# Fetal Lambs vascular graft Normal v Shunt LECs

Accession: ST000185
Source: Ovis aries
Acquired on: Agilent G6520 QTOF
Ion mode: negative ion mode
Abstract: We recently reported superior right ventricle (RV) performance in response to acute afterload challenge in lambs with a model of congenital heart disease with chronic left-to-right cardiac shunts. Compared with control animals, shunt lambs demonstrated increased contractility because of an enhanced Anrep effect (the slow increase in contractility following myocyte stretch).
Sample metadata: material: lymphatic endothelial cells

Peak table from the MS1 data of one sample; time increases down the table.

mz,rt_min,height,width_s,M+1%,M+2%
744.684,17.29,4.2e3,65,-,-
728.706,17.29,3.4e3,68,-,-
296.876,17.29,2.4e3,17,-,-
864.642,17.29,1.9e3,26,-,-
880.624,17.29,1.6e3,41,-,-
436.839,17.29,1.6e3,12,-,-
746.677,17.30,1.8e3,12,34,-
760.660,17.32,2.9e3,65,-,-
312.868,17.32,2.3e3,6,-,-
252.903,17.32,2.3e3,29,-,-
610.735,17.34,2.5e3,41,-,-
218.930,17.34,1.7e3,16,-,-
826.678,17.35,2.2e3,59,-,-
550.792,17.35,1.7e3,16,-,-
858.631,17.37,1.6e3,32,-,-
666.689,17.37,1.5e3,45,-,-
588.753,17.39,3.2e3,55,-,-
252.848,17.39,3.2e3,74,-,-
192.997,17.39,2.3e3,10,-,-
706.726,17.40,5.6e3,60,-,-
120.039,17.40,1.6e3,49,-,-
416.809,17.42,1.5e3,36,-,-
406.791,17.44,1.4e3,20,-,-
490.784,17.47,2.6e3,75,-,-
806.673,17.49,2.0e3,44,-,-
956.604,17.49,1.6e3,39,-,-
506.763,17.49,1.5e3,18,-,-
708.703,17.50,2.8e3,52,-,-
156.936,17.50,2.2e3,44,-,-
602.742,17.52,5.4e3,51,-,-
724.687,17.52,2.2e3,48,-,-
670.739,17.52,1.8e3,34,-,-
394.831,17.52,1.7e3,5,-,-
388.787,17.52,1.4e3,48,-,-
668.765,17.54,4.7e3,47,-,-
470.799,17.54,2.0e3,28,-,-
604.740,17.54,1.4e3,51,-,-
235.006,17.55,3.8e3,71,-,-
296.881,17.55,2.9e3,16,-,-
686.731,17.55,2.2e3,9,-,-
492.783,17.55,2.1e3,75,-,-
940.631,17.55,1.7e3,51,-,-
158.927,17.57,3.2e3,37,-,-
640.702,17.57,2.7e3,57,-,-
788.717,17.59,1.4e3,23,-,-
412.877,17.60,4.1e3,8,-,-
532.835,17.60,3.1e3,63,-,-
354.850,17.60,2.9e3,44,-,-
746.673,17.60,2.0e3,28,-,-
844.636,17.60,1.7e3,49,-,-
722.700,17.62,5.4e3,55,-,-
350.825,17.62,3.5e3,62,-,-
842.661,17.62,2.2e3,37,22,-
828.651,17.62,1.6e3,42,-,-
504.766,17.64,5.6e3,53,-,-
468.811,17.64,2.7e3,44,-,-
626.716,17.64,2.3e3,65,-,-
700.717,17.65,4.9e3,41,-,-
804.700,17.65,3.3e3,51,-,-
474.808,17.65,2.1e3,40,-,-
918.638,17.67,1.5e3,38,-,-
394.834,17.67,1.5e3,14,-,-
706.993,17.67,1.4e3,123,-,-
604.736,17.69,1.6e3,9,-,-
820.674,17.70,3.5e3,47,-,-
372.820,17.70,3.4e3,35,-,-
468.808,17.70,2.5e3,39,-,-
192.996,17.70,2.2e3,13,-,-
436.833,17.70,2.1e3,46,-,-
292.919,17.70,1.9e3,39,-,-
836.647,17.70,1.8e3,45,-,-
252.906,17.72,2.0e3,9,-,-
454.816,17.72,1.8e3,65,-,-
292.847,17.74,1.7e3,4,-,-
692.721,17.75,1.8e3,55,-,-
822.661,17.75,1.8e3,42,-,-
506.765,17.75,1.5e3,32,-,-
508.760,17.75,1.4e3,24,-,-
218.928,17.75,1.4e3,24,-,-
412.866,17.77,3.9e3,11,-,-
572.768,17.77,3.2e3,51,-,-
686.724,17.77,2.4e3,44,-,-
550.795,17.77,1.9e3,22,-,-
370.827,17.79,2.6e3,63,-,-
738.678,17.79,2.4e3,47,-,-
566.785,17.79,1.8e3,47,-,-
452.815,17.80,3.6e3,41,-,-
332.874,17.82,3.3e3,49,-,-
312.861,17.82,2.6e3,12,-,-
414.833,17.82,2.6e3,25,-,-
610.732,17.82,2.0e3,8,-,-
312.866,17.84,2.6e3,15,-,-
611.142,17.90,3.9e3,8,33,16
77.040,17.90,2.9e3,11,-,-
362.050,17.94,3.5e3,6,-,-
412.812,17.94,2.8e3,21,-,-
396.832,17.94,1.8e3,36,-,-
247.056,17.94,1.6e3,7,-,-
532.752,17.94,1.4e3,20,-,-
274.835,17.95,1.9e3,35,-,-
292.846,17.95,1.7e3,11,-,-
235.005,17.97,3.6e3,18,-,-
374.837,17.97,1.8e3,15,-,-
416.800,17.97,1.8e3,20,-,-
298.854,17.97,1.7e3,28,-,-
314.831,17.99,1.8e3,9,-,-
236.872,18.00,4.2e3,55,-,-
276.868,18.00,2.5e3,7,-,-
196.912,18.02,2.8e3,9,-,-
240.890,18.02,2.4e3,68,-,-
252.898,18.02,2.1e3,13,-,-
212.878,18.02,1.6e3,4,-,-
354.832,18.02,1.6e3,10,-,-
192.888,18.02,1.6e3,9,-,-
214.938,18.02,1.5e3,25,-,-
400.792,18.04,2.4e3,19,-,-
260.885,18.05,2.0e3,26,-,-
192.996,18.07,2.7e3,10,-,-
194.882,18.09,1.6e3,43,-,-
234.892,18.09,1.5e3,9,-,-
296.854,18.10,1.4e3,58,-,-
312.837,18.10,1.4e3,22,-,-
254.898,18.12,2.7e3,62,-,-
278.848,18.12,2.2e3,28,-,-
398.804,18.14,1.5e3,59,-,-
158.942,18.15,1.9e3,68,-,-
318.840,18.19,1.6e3,12,-,-
222.887,18.20,1.5e3,41,-,-
410.832,18.22,1.7e3,4,-,-
416.805,18.22,1.7e3,13,-,-
196.904,18.24,3.0e3,5,-,-
266.928,18.25,1.5e3,11,-,-
332.962,18.25,1.5e3,12,-,-
228.968,18.27,2.6e3,10,-,-
193.005,18.27,2.3e3,8,-,-
412.814,18.27,2.2e3,18,-,-
179.017,18.27,1.9e3,11,-,-
316.996,18.27,1.4e3,11,-,-
235.002,18.29,5.0e3,10,-,-
116.025,18.29,4.9e3,11,-,-
310.977,18.29,2.4e3,11,-,-
348.933,18.29,1.8e3,12,-,-
111.008,18.30,4.3e3,11,-,-
212.999,18.30,2.7e3,12,-,-
219.019,18.30,2.1e3,11,-,-
173.005,18.30,2.0e3,6,-,-
250.958,18.30,1.9e3,12,-,-
116.071,18.30,1.8e3,28,-,-
354.950,18.30,1.6e3,10,-,-
147.029,18.30,1.5e3,13,-,-
129.019,18.32,2.1e3,11,-,-
173.008,18.32,1.7e3,7,-,-
780.028,18.39,1.7e3,86,-,-
114.926,18.39,1.6e3,84,-,-
194.942,18.39,1.5e3,15,-,-
742.067,18.39,1.4e3,11,36,-
276.861,18.40,2.3e3,20,-,-
452.093,18.42,3.8e3,10,28,16
154.941,18.42,3.6e3,7,-,-
579.025,18.42,2.8e3,10,17,-
232.910,18.42,1.4e3,21,-,-
262.872,18.44,1.9e3,43,-,-
384.812,18.44,1.7e3,68,-,-
244.907,18.45,1.5e3,7,-,-
318.843,18.45,1.4e3,34,-,-
414.806,18.47,2.0e3,44,-,-
260.884,18.49,2.4e3,12,-,-
342.825,18.49,2.0e3,56,-,-
180.934,18.49,1.5e3,34,-,-
252.901,18.52,2.1e3,44,-,-
192.887,18.52,1.4e3,30,-,-
685.199,18.54,2.8e3,15,50,-
396.829,18.54,1.4e3,23,-,-
212.879,18.54,1.4e3,17,-,-
326.850,18.55,2.6e3,65,-,-
129.019,18.55,1.4e3,11,-,-
198.914,18.59,1.4e3,4,-,-
262.874,18.60,2.5e3,47,-,-
400.792,18.67,1.7e3,27,-,-
256.882,18.70,2.7e3,12,-,-
198.915,18.70,1.6e3,19,-,-
132.936,18.72,1.9e3,222,-,-
260.880,18.77,2.2e3,24,-,-
279.233,18.78,3.2e3,226,-,-
310.874,18.78,2.6e3,65,-,-
192.994,18.80,2.3e3,21,-,-
278.850,18.82,1.9e3,42,-,-
276.861,18.82,1.9e3,31,-,-
256.887,18.83,2.7e3,6,-,-
414.808,18.83,2.1e3,23,-,-
179.013,18.87,2.5e3,39,-,-
256.235,18.87,1.5e3,26,-,-
605.998,18.90,1.6e3,176,-,-
983.996,18.92,2.9e3,413,-,-
881.025,18.93,2.0e3,289,-,-
244.905,18.93,1.9e3,32,-,-
260.883,18.95,2.2e3,15,-,-
136.936,18.95,1.5e3,53,-,-
134.924,18.95,1.4e3,30,-,-
194.880,18.97,1.9e3,52,-,-
908.052,19.00,1.6e3,136,30,-
263.035,19.03,3.6e3,230,-,-
256.890,19.03,2.9e3,6,-,-
242.966,19.03,2.9e3,241,-,-
207.008,19.05,4.8e3,264,-,-
252.903,19.05,2.0e3,5,-,-
1040.037,19.05,1.9e3,212,-,-
201.026,19.05,1.4e3,13,-,-
1030.011,19.07,3.6e3,525,-,-
193.023,19.07,2.3e3,6,-,-
120.038,19.07,2.2e3,75,-,-
168.836,19.07,1.9e3,58,-,-
136.933,19.13,1.6e3,9,-,-
141.013,19.17,2.5e3,5,-,-
172.831,19.25,1.7e3,6,-,-
412.814,19.27,1.7e3,7,-,-
908.050,19.27,1.4e3,31,-,-
248.971,19.28,2.4e3,86,-,-
192.995,19.28,2.1e3,6,-,-
235.010,19.30,3.4e3,10,-,-
171.138,19.30,1.5e3,174,-,-
216.926,19.32,2.0e3,34,-,-
122.032,19.32,1.5e3,83,-,-
276.858,19.35,1.6e3,11,-,-
194.879,19.37,2.0e3,17,-,-
252.903,19.37,2.0e3,34,-,-
412.820,19.37,1.7e3,61,-,-
192.887,19.37,1.6e3,11,-,-
244.905,19.38,2.2e3,50,-,-
176.983,19.40,1.8e3,62,-,-
256.887,19.43,2.2e3,21,-,-
141.016,19.45,3.1e3,172,-,-
240.890,19.45,1.6e3,30,-,-
260.882,19.47,2.2e3,26,-,-
263.034,19.50,3.6e3,18,-,-
412.816,19.52,1.6e3,9,-,-
256.892,19.55,2.4e3,32,-,-
342.825,19.57,1.5e3,66,-,-
326.850,19.62,2.4e3,81,-,-
968.000,19.63,2.5e3,223,-,-
236.867,19.63,1.8e3,17,-,-
118.953,19.63,1.5e3,28,-,-
232.919,19.67,1.8e3,28,-,-
254.897,19.68,2.6e3,104,-,-
320.062,19.72,1.7e3,9,-,-
192.992,19.73,1.9e3,12,-,-
172.830,19.73,1.6e3,142,-,-
236.871,19.78,1.8e3,12,-,-
206.911,19.78,1.4e3,120,-,-
881.024,19.85,1.9e3,69,-,-
605.997,19.85,1.6e3,72,-,-
192.892,19.87,1.6e3,11,-,-
240.889,19.92,1.4e3,14,-,-
193.026,19.93,1.4e3,34,-,-
194.880,19.95,1.9e3,21,-,-
442.018,19.98,2.5e3,7,-,-
442.014,20.00,2.3e3,13,-,-
983.988,20.02,2.6e3,9,20,-
235.010,20.03,2.9e3,14,-,-
242.966,20.05,2.9e3,202,25,-
179.011,20.07,2.2e3,15,-,-
256.897,20.12,1.9e3,6,-,-
310.876,20.15,2.6e3,96,-,-
244.905,20.15,2.3e3,114,-,-
194.881,20.18,1.8e3,31,-,-
196.892,20.25,1.4e3,11,-,-
414.813,20.27,1.6e3,16,-,-
235.010,20.33,3.1e3,28,-,-
416.816,20.40,1.4e3,35,-,-
156.947,20.40,1.4e3,17,-,-
780.027,20.42,1.6e3,214,-,-
416.812,20.47,1.4e3,38,-,-
192.993,20.48,2.4e3,95,-,-
481.975,20.50,1.5e3,10,-,-
176.983,20.50,1.4e3,30,-,-
170.833,20.58,2.1e3,134,-,-
326.850,20.60,1.6e3,67,-,-
207.066,20.62,3.0e3,126,-,-
252.903,20.62,1.9e3,199,-,-
412.823,20.62,1.6e3,13,-,-
256.897,20.68,2.6e3,172,-,-
156.949,20.68,1.8e3,11,-,-
310.877,20.70,2.0e3,50,-,-
504.940,20.72,2.0e3,10,-,-
482.959,20.73,3.8e3,11,-,-
192.888,20.73,1.9e3,45,-,-
956.974,20.75,1.8e3,402,-,-
232.922,20.80,2.7e3,63,-,-
194.938,20.80,2.0e3,87,-,-
168.835,20.83,1.5e3,163,-,-
412.827,20.85,1.6e3,19,-,-
194.881,20.87,2.2e3,21,-,-
706.993,20.88,1.6e3,115,-,-
158.929,20.88,1.4e3,14,-,-
549.948,20.90,4.5e3,14,-,-
134.047,20.90,2.7e3,14,-,-
346.054,20.90,2.4e3,13,-,-
587.934,20.90,1.4e3,9,-,-
543.942,20.92,4.9e3,14,-,-
426.020,20.93,4.5e3,13,-,-
565.924,20.93,3.2e3,15,21,21
436.856,20.93,1.4e3,32,-,-
414.819,20.98,1.4e3,9,-,-
248.971,21.02,1.4e3,42,-,-
235.009,21.03,2.9e3,16,-,-
193.026,21.03,1.5e3,10,-,-
908.051,21.05,1.6e3,90,-,-
244.963,21.07,2.5e3,132,-,-
254.899,21.13,3.3e3,149,-,-
414.812,21.13,1.7e3,60,-,-
196.881,21.13,1.7e3,25,-,-
220.890,21.17,2.9e3,39,-,-
983.996,21.23,2.6e3,229,-,-
220.888,21.27,3.2e3,17,-,-
235.003,21.27,3.0e3,22,-,-
310.880,21.28,1.9e3,10,-,-
193.027,21.35,1.5e3,14,-,-
410.845,21.35,1.5e3,46,-,-
412.821,21.37,1.4e3,8,-,-
414.818,21.38,1.5e3,18,-,-
196.878,21.43,1.7e3,18,-,-
192.890,21.57,2.0e3,45,-,-
192.992,21.57,1.8e3,20,-,-
258.914,21.58,1.5e3,47,-,-
244.963,21.60,2.3e3,85,-,-
414.813,21.60,1.5e3,24,-,-
193.028,21.60,1.5e3,14,-,-
216.923,21.60,1.4e3,70,-,-
176.930,21.63,1.6e3,68,-,-
294.897,21.63,1.4e3,19,-,-
176.981,21.65,1.5e3,51,-,-
310.881,21.67,1.8e3,21,-,-
294.894,21.67,1.4e3,22,-,-
244.965,21.68,1.6e3,17,-,-
120.037,21.68,1.4e3,10,-,-
521.981,21.70,2.9e3,14,18,-
410.851,21.77,1.5e3,13,-,-
276.945,21.77,1.5e3,176,-,-
235.003,21.80,2.4e3,7,-,-
235.033,21.80,1.8e3,7,-,-
412.827,21.80,1.4e3,19,-,-
156.950,21.82,1.9e3,16,-,-
171.139,21.83,1.5e3,38,-,-
232.925,21.90,3.5e3,10,-,-
176.984,21.90,1.5e3,4,-,-
220.893,21.92,2.1e3,38,-,-
210.914,21.92,1.7e3,182,-,-
248.970,21.92,1.4e3,32,-,-
235.016,22.02,2.7e3,11,-,-
156.952,22.08,1.9e3,10,-,-
120.038,22.12,2.0e3,483,-,-
192.993,22.13,1.9e3,90,-,-
292.890,22.13,1.5e3,12,-,-
294.898,22.18,1.4e3,49,-,-
192.890,22.27,1.8e3,16,-,-
336.895,22.27,1.4e3,42,-,-
410.847,22.28,1.6e3,22,-,-
416.812,22.32,1.5e3,25,-,-
436.855,22.45,1.6e3,51,-,-
192.892,22.52,2.0e3,19,-,-
116.072,22.52,1.5e3,35,-,-
194.881,22.58,2.2e3,93,-,-
881.024,22.60,2.1e3,503,-,-
193.027,22.60,1.5e3,40,-,-
216.921,22.62,1.5e3,18,-,-
220.896,22.65,1.7e3,8,-,-
192.889,22.70,2.1e3,8,-,-
170.833,22.70,1.8e3,268,-,-
220.892,22.70,1.8e3,9,-,-
176.982,22.78,1.7e3,72,-,-
706.994,22.82,1.6e3,109,-,-
176.929,22.87,1.8e3,66,-,-
310.888,22.92,1.4e3,20,-,-
196.883,22.92,1.4e3,6,-,-
192.891,22.93,1.9e3,17,-,-
216.923,22.98,1.8e3,120,-,-
706.992,23.00,1.7e3,42,20,-
192.887,23.02,1.7e3,6,-,-
276.946,23.07,1.5e3,36,-,-
605.997,23.08,1.9e3,371,-,-
176.931,23.12,1.7e3,10,-,-
235.018,23.15,2.1e3,15,-,-
235.002,23.17,2.5e3,13,-,-
336.894,23.17,1.9e3,6,-,-
235.034,23.17,1.9e3,18,-,-
256.901,23.18,2.1e3,10,-,-
310.891,23.30,1.7e3,36,-,-
235.003,23.40,2.1e3,13,-,-
192.893,23.40,1.8e3,5,-,-
196.878,23.45,1.7e3,7,-,-
1030.011,23.47,3.3e3,762,-,-
256.899,23.47,2.0e3,20,-,-
254.900,23.48,2.7e3,18,-,-
908.052,23.48,1.5e3,417,-,-
192.889,23.53,2.0e3,32,-,-
254.903,23.55,2.6e3,7,19,-
336.896,23.55,2.4e3,66,-,-
176.983,23.57,1.8e3,14,-,-
176.930,23.63,2.0e3,60,-,-
438.849,23.63,1.4e3,9,-,-
